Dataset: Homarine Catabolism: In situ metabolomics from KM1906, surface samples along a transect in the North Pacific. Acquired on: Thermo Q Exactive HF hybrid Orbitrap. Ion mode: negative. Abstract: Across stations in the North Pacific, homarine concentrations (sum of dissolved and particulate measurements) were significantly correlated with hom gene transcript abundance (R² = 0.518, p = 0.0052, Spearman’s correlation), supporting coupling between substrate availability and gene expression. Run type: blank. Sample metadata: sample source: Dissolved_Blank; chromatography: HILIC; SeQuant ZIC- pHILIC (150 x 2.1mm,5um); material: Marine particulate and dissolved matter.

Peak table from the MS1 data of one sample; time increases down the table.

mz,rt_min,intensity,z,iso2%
211.278,0.05,2.8e5,-,-
135.035,0.05,2.1e5,-,-
198.023,0.07,3.3e5,-,-
212.876,0.07,2.8e5,-,-
65.997,0.08,2.7e5,-,-
98.024,0.08,2.6e5,-,-
120.056,0.09,2.0e5,-,-
105.045,0.09,1.9e5,-,-
115.003,0.09,1.7e5,-,-
122.034,0.09,1.7e5,-,-
100.039,0.09,8.0e4,-,-
228.932,0.11,2.7e5,-,-
188.939,0.11,2.2e5,-,-
166.957,0.11,1.2e5,-,-
212.240,0.14,2.7e5,-,-
143.071,0.14,9.9e4,-,-
61.970,0.14,8.6e4,-,-
123.903,0.14,5.3e4,-,-
227.159,0.17,1.2e5,-,-
112.998,0.17,1.1e5,-,-
157.086,0.17,8.7e4,-,-
117.091,0.19,1.9e5,-,-
283.629,0.21,8.5e4,-,-
82.040,0.22,2.8e5,-,-
111.055,0.22,1.2e5,-,-
134.035,0.22,1.1e5,-,-
61.036,0.22,9.1e4,-,-
336.899,0.24,7.1e4,-,-
227.202,0.24,6.3e4,-,-
93.018,0.25,5.2e4,-,-
135.970,0.27,1.1e5,-,-
92.049,0.29,2.2e5,-,-
212.133,0.30,1.6e5,-,-
157.051,0.30,6.6e4,-,-
109.076,0.30,6.1e4,-,-
63.991,0.30,5.1e4,-,-
169.098,0.32,7.8e4,-,-
195.906,0.32,6.5e4,-,-
169.086,0.33,6.0e4,-,-
143.070,0.38,7.3e4,-,-
215.082,0.38,5.7e4,-,-
123.967,0.38,5.3e4,-,-
211.272,0.40,4.2e4,-,-
227.150,0.41,1.1e5,-,-
249.150,0.41,6.0e4,-,-
82.960,0.41,4.7e4,-,-
123.922,0.44,4.9e4,-,-
61.001,0.46,3.4e5,-,-
227.144,0.46,8.5e4,-,-
168.050,0.46,7.8e4,-,-
124.051,0.47,6.3e4,-,-
96.969,0.47,5.3e4,-,-
61.970,0.49,6.7e4,-,-
208.934,0.49,5.9e4,-,-
172.007,0.49,5.5e4,-,-
198.022,0.49,5.1e4,-,-
212.240,0.51,1.5e5,-,-
272.883,0.51,5.1e4,-,-
155.946,0.52,3.9e4,-,-
336.899,0.54,8.0e4,-,-
146.024,0.54,5.9e4,-,-
72.992,0.54,4.8e4,-,-
227.139,0.57,9.5e4,-,-
168.050,0.57,8.2e4,-,-
72.008,0.58,5.8e4,-,-
227.202,0.60,7.8e4,-,-
144.975,0.60,5.2e4,-,-
261.150,0.62,8.6e4,-,-
91.029,0.70,2.4e5,-,-
136.051,0.70,1.4e5,-,-
121.051,0.70,1.2e5,-,-
145.051,0.70,1.2e5,-,-
148.051,0.70,1.2e5,-,-
163.062,0.70,1.0e5,-,-
82.029,0.71,1.6e5,-,-
92.024,0.71,1.5e5,-,-
65.013,0.71,1.3e5,-,-
65.997,0.71,1.3e5,-,-
98.024,0.71,1.2e5,-,-
68.013,0.71,1.2e5,-,-
95.024,0.71,1.1e5,-,-
96.008,0.71,1.0e5,-,-
61.001,0.73,3.1e5,-,-
105.045,0.73,1.2e5,-,-
206.163,0.73,1.0e5,-,-
100.039,0.73,9.0e4,-,-
336.899,0.73,9.0e4,-,-
99.019,0.73,6.9e4,-,-
113.060,0.73,6.7e4,-,-
212.235,0.74,3.1e5,-,-
171.066,0.74,6.2e4,-,-
212.131,0.77,2.0e5,-,-
123.919,0.77,4.4e4,-,-
336.327,0.79,1.7e5,-,-
281.249,0.79,1.1e5,-,-
134.035,0.79,1.0e5,-,-
138.066,0.79,8.5e4,-,-
110.035,0.79,7.9e4,-,-
227.131,0.82,1.2e5,-,-
206.046,0.82,5.8e4,-,-
